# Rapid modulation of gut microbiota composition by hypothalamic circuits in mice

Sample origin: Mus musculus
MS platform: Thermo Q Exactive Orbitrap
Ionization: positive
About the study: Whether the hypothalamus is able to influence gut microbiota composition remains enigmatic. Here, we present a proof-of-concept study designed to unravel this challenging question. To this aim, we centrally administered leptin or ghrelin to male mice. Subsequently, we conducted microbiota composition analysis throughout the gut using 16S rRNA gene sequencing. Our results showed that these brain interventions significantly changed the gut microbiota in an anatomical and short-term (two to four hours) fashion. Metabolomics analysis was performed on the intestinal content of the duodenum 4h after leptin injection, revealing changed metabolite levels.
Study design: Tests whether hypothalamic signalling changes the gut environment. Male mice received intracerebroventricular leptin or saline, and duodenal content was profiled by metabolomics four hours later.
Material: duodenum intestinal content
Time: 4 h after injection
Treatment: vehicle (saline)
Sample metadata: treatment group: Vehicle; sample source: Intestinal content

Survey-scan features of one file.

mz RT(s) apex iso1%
61.041 200 3.1e6 -
61.041 200 2.3e6 -
144.982 200 2.2e6 5
61.040 204 1.2e8 0
342.336 204 6.9e6 22
84.064 207 2.8e6 -
81.045 210 1.3e7 -
214.253 210 2.5e6 14
515.315 210 1.9e6 26
151.061 210 1.9e6 -
123.055 213 3.4e6 -
81.045 220 1.4e7 5
221.110 220 3.7e6 13
414.372 220 1.7e6 31
148.043 223 2.4e7 0
133.061 223 3.5e6 -
144.982 223 2.4e6 -
152.050 223 2.4e6 2
83.060 230 6.7e7 -
130.159 230 6.6e6 4
114.066 230 3.3e6 -
430.404 230 2.3e6 31
238.099 233 3.9e6 13
175.126 236 2.6e6 8
517.331 246 1.9e7 28
500.304 246 8.2e6 27
190.159 246 4.9e6 -
123.055 246 2.7e6 -
83.060 259 7.1e7 -
268.104 262 2.4e7 10
531.310 265 1.5e7 29
137.046 272 5.2e8 6
81.045 272 1.4e7 -
344.315 272 8.8e6 23
650.321 272 3.2e6 33
636.342 272 2.8e6 34
83.060 275 7.5e7 -
273.084 275 3.3e7 9
138.043 275 8.1e6 6
137.051 275 4.0e6 -
